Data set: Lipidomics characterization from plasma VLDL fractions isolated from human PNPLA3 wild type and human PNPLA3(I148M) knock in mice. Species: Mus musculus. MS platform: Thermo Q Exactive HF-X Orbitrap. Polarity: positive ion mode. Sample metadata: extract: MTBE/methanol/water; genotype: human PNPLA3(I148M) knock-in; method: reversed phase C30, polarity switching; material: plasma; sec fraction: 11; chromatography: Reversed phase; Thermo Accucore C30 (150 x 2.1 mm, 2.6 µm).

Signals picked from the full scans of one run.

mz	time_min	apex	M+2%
343.2457	15.41	1.0e5	-
263.1495	15.41	9.9e4	-
487.3609	15.43	1.3e5	-
282.1177	15.47	1.1e5	-
353.2298	15.47	9.9e4	-
339.0517	15.47	9.6e4	-
246.2428	15.49	1.3e5	-
327.2019	15.49	9.8e4	-
341.2300	15.49	9.7e4	-
231.1351	15.50	1.3e5	-
337.1379	15.50	1.0e5	-
430.3645	15.52	1.0e5	-
703.5405	15.53	1.6e5	-
521.4546	15.53	1.4e5	-
636.5567	15.53	1.3e5	-
212.1758	15.53	1.1e5	-
321.2645	15.55	1.0e5	-
668.6180	15.56	1.2e5	-
1011.9074	15.58	2.4e5	59
313.1168	15.58	1.7e5	-
405.1257	15.58	1.3e5	-
227.2118	15.58	1.2e5	-
240.1706	15.58	1.2e5	-
235.1915	15.58	1.1e5	-
723.5164	15.58	1.1e5	-
249.1462	15.58	1.0e5	-
261.2424	15.58	1.0e5	-
279.1931	15.58	9.5e4	-
295.2128	15.59	1.2e5	-
1033.8896	15.60	1.4e5	-
222.1348	15.60	1.3e5	-
277.2021	15.62	1.3e5	-
211.1441	15.62	1.1e5	-
294.2277	15.62	1.1e5	-
689.6440	15.62	1.1e5	-
243.0194	15.63	1.3e5	-
240.1900	15.63	1.2e5	-
356.9093	15.65	1.7e5	-
353.1934	15.65	1.1e5	-
215.2200	15.65	9.4e4	-
437.1934	15.65	9.4e4	-
321.2036	15.66	1.2e5	-
264.1811	15.66	1.1e5	-
211.0927	15.68	1.7e5	-
209.1649	15.68	1.2e5	-
330.0313	15.68	1.1e5	-
344.0471	15.69	1.4e5	-
453.3983	15.69	1.4e5	-
340.3323	15.69	1.2e5	-
266.1384	15.69	1.1e5	-
246.1203	15.69	1.0e5	-
321.2644	15.69	9.5e4	-
267.1930	15.71	1.5e5	-
281.2336	15.71	1.3e5	-
302.3054	15.71	1.2e5	-
207.1494	15.71	1.0e5	-
307.0316	15.71	9.9e4	-
341.1570	15.72	1.1e5	-
275.2775	15.72	1.1e5	-
328.2846	15.72	1.0e5	-
263.2229	15.72	1.0e5	-
251.1254	15.74	1.4e5	-
487.3610	15.74	1.2e5	-
475.4627	15.74	1.0e5	-
281.1722	15.75	1.4e5	-
496.3852	15.75	1.4e5	-
241.0697	15.75	1.3e5	-
305.0291	15.75	1.3e5	-
278.1602	15.75	9.5e4	-
643.6108	15.77	2.1e5	-
341.2299	15.77	1.1e5	-
440.3852	15.77	9.7e4	-
621.6301	15.78	2.0e5	-
221.1013	15.78	1.3e5	-
270.1558	15.78	1.0e5	-
760.6308	15.80	2.1e5	-
233.1536	15.80	1.2e5	-
723.5168	15.80	1.1e5	-
294.9389	15.81	1.4e5	-
546.5462	15.83	1.1e5	-
632.5831	15.84	1.7e5	-
987.8947	15.84	1.4e5	-
309.1306	15.85	1.5e5	-
551.2411	15.85	1.5e5	-
476.3069	15.85	1.4e5	-
248.1868	15.85	1.2e5	-
266.1476	15.85	1.2e5	-
282.1175	15.85	1.2e5	-
263.1493	15.85	1.0e5	-
414.2698	15.87	1.4e5	-
215.1755	15.87	1.3e5	-
437.1937	15.87	1.3e5	-
1001.9066	15.87	1.1e5	-
302.3054	15.87	1.1e5	-
245.1608	15.87	1.0e5	-
283.1874	15.88	1.5e5	-
747.5238	15.88	1.4e5	-
748.5218	15.88	1.4e5	-
309.1672	15.88	1.1e5	-
759.6738	15.88	1.0e5	-
370.3318	15.88	1.0e5	-
570.5476	15.90	2.7e5	-
299.2580	15.90	2.6e5	-
346.3332	15.90	2.5e5	-
770.6907	15.90	1.4e5	-
626.5143	15.90	1.3e5	-
726.6100	15.90	1.3e5	-
365.1925	15.90	1.2e5	-
272.9698	15.90	1.1e5	-
409.2550	15.90	1.1e5	-
381.1497	15.90	1.0e5	-
585.4775	15.91	1.4e5	-
390.2981	15.91	1.2e5	-
409.1986	15.91	1.1e5	-
725.6888	15.91	1.0e5	-
665.5987	15.94	1.5e5	-
256.0869	15.94	1.1e5	-
488.5042	15.96	1.4e5	-
266.2227	15.96	1.2e5	-
204.1240	15.96	1.1e5	-
256.1907	15.96	1.0e5	-
344.0471	15.96	9.9e4	-
251.2231	15.97	1.2e5	-
356.9094	15.99	1.3e5	-
335.2191	15.99	1.1e5	-
222.1713	16.00	1.2e5	-
216.1595	16.00	1.2e5	-
364.3055	16.00	1.1e5	-
578.6605	16.02	1.7e5	-
740.5788	16.02	1.2e5	-
235.1916	16.02	1.1e5	-
407.3349	16.02	1.1e5	-
281.1599	16.02	1.1e5	-
645.4985	16.02	9.5e4	-
535.5024	16.03	2.6e5	-
277.2020	16.03	1.2e5	-
227.2118	16.03	1.1e5	-
341.1117	16.03	9.9e4	-
257.1723	16.05	1.9e5	-
240.1531	16.05	1.4e5	-
233.1536	16.05	1.4e5	-
248.1867	16.05	1.2e5	-
335.2554	16.05	1.1e5	-
760.5795	16.05	1.1e5	-
633.6300	16.06	1.4e5	-
240.1809	16.06	1.2e5	-
230.1752	16.06	1.1e5	-
421.3520	16.07	1.7e5	-
228.1457	16.07	1.3e5	-
294.2278	16.07	1.1e5	-
283.0702	16.07	1.0e5	-
740.7014	16.07	1.0e5	-
297.2035	16.09	1.6e5	-
392.2879	16.09	1.2e5	-
255.2179	16.10	2.0e5	-
339.2141	16.10	1.6e5	-
668.6181	16.10	1.4e5	-
249.1558	16.10	1.1e5	-
323.2190	16.12	1.6e5	-
321.2643	16.12	1.2e5	-
747.5662	16.12	1.1e5	-
217.1197	16.12	1.1e5	-
292.0144	16.12	1.1e5	-
263.1493	16.12	1.1e5	-
759.6746	16.12	1.0e5	-
224.9533	16.12	9.6e4	-
859.2522	16.13	1.7e5	-
333.2398	16.13	1.4e5	-
226.0121	16.13	1.3e5	-
241.0696	16.13	1.3e5	-
475.4630	16.13	1.2e5	-
270.1559	16.13	1.0e5	-
790.5896	16.15	1.8e5	-
860.2528	16.15	1.6e5	-
786.6859	16.15	1.5e5	-
238.1659	16.15	1.1e5	-
601.4723	16.16	1.4e5	-
288.9219	16.18	2.3e5	-
220.9346	16.18	1.5e5	-
430.3643	16.18	1.0e5	-
1071.9392	16.19	1.4e5	-
309.1304	16.19	1.3e5	-
665.6003	16.19	1.2e5	-
271.1765	16.21	1.3e5	-
263.1867	16.21	1.3e5	-
343.0450	16.21	1.2e5	-
381.1497	16.21	1.1e5	-
207.1493	16.21	1.1e5	-
689.6438	16.21	1.1e5	-
246.2428	16.21	1.1e5	-
240.1080	16.21	1.1e5	-
432.2384	16.21	1.0e5	-
360.3237	16.21	9.7e4	-
282.1175	16.25	1.5e5	-
340.3323	16.25	1.2e5	-
341.2299	16.25	1.1e5	-
293.1970	16.25	1.0e5	-
245.1361	16.27	1.4e5	-
390.2981	16.27	9.6e4	-
344.0471	16.28	1.4e5	-
